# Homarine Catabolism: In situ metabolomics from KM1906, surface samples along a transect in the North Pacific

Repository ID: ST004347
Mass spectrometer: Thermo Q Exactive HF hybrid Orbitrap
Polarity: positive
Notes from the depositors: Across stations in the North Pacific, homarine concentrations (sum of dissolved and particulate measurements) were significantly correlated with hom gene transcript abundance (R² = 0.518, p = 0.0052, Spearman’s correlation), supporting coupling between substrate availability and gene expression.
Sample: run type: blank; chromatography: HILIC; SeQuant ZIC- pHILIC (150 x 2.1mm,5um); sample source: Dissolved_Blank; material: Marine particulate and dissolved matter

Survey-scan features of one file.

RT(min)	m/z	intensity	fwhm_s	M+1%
10.54	299.943	2.2e4	45	-
10.54	129.066	2.2e4	29	-
10.54	479.864	2.0e4	37	-
10.54	288.290	1.8e4	21	-
10.54	188.948	1.7e4	74	-
10.54	146.093	1.6e4	39	-
10.55	172.076	1.8e4	20	-
10.55	73.085	1.8e4	12	-
10.57	120.066	2.6e4	26	-
10.57	96.056	2.5e4	22	-
10.57	302.882	1.6e4	22	-
10.60	107.061	1.8e4	39	-
10.60	254.004	1.7e4	14	-
10.63	141.066	2.4e4	20	-
10.63	226.035	1.7e4	10	-
10.63	164.982	1.7e4	20	-
10.63	246.099	1.6e4	12	-
10.64	165.068	1.9e4	30	-
10.66	322.867	2.3e4	33	-
10.66	296.918	1.8e4	13	-
10.66	143.082	1.7e4	15	-
10.66	227.291	1.7e4	15	-
10.66	251.223	1.6e4	12	-
10.66	360.324	1.6e4	15	-
10.68	124.039	5.1e4	21	-
10.68	256.166	2.1e4	44	-
10.68	222.950	2.1e4	102	-
10.68	334.090	1.7e4	35	-
10.68	253.946	1.6e4	18	-
10.69	140.034	1.1e5	20	-
10.69	112.040	4.3e4	23	-
10.69	135.055	4.0e4	19	-
10.69	333.056	1.8e4	10	-
10.69	198.950	1.6e4	45	-
10.71	252.144	2.6e4	30	-
10.72	179.045	2.7e4	14	-
10.72	232.912	2.0e4	10	-
10.72	294.877	1.8e4	61	-
10.74	159.065	2.2e4	135	-
10.74	360.852	1.8e4	44	-
10.75	314.147	2.0e4	73	-
10.75	209.013	1.6e4	9	-
10.77	358.877	2.1e4	76	-
10.78	89.060	1.8e4	12	-
10.80	210.040	2.4e4	17	-
10.80	210.930	1.9e4	32	-
10.82	198.149	1.8e4	70	-
10.82	126.066	1.7e4	36	-
10.82	220.926	1.6e4	52	-
10.83	111.081	1.6e4	7	-
10.83	239.128	1.6e4	32	-
10.85	329.280	2.0e4	46	-
10.85	170.154	1.8e4	27	-
10.86	420.332	1.7e4	67	-
10.86	360.181	1.6e4	7	-
10.88	232.061	2.9e4	30	-
10.88	340.349	1.7e4	49	-
10.88	88.022	1.6e4	9	-
10.89	136.062	2.1e4	105	-
10.89	473.898	1.8e4	7	-
10.91	279.975	2.8e4	17	-
10.91	131.051	1.9e4	15	-
10.91	260.056	1.6e4	21	-
10.94	147.074	2.0e4	20	-
10.94	222.113	1.7e4	13	-
10.96	132.043	3.6e4	14	-
10.96	325.033	2.5e4	12	-
10.96	171.051	2.5e4	16	-
10.96	129.041	2.3e4	17	-
10.96	411.056	1.7e4	23	-
10.96	210.930	1.6e4	5	-
10.96	436.343	1.6e4	40	-
10.97	214.004	7.0e4	17	-
10.97	179.056	4.6e4	17	-
10.97	215.038	3.7e4	14	-
10.97	213.074	2.8e4	16	-
10.97	193.056	2.4e4	15	-
10.97	332.985	2.2e4	11	-
10.97	243.002	2.0e4	16	-
10.97	176.007	1.9e4	11	-
10.97	97.065	1.7e4	42	-
10.97	165.067	1.7e4	6	-
10.97	173.005	1.7e4	6	-
10.97	84.081	1.7e4	12	-
10.99	137.038	1.1e5	18	-
10.99	343.055	3.1e4	18	-
10.99	171.074	2.8e4	17	-
10.99	208.061	2.4e4	23	-
10.99	246.099	1.7e4	16	-
10.99	234.134	1.6e4	28	-
11.00	156.077	6.9e4	29	-
11.00	90.056	6.6e4	18	-
11.00	212.040	3.0e4	18	-
11.00	250.047	2.6e4	13	-
11.00	134.101	2.2e4	14	-
11.00	369.958	2.0e4	15	-
11.00	189.985	1.9e4	14	-
11.00	288.060	1.6e4	10	-
11.00	529.929	1.6e4	9	-
11.02	316.189	3.8e4	104	-
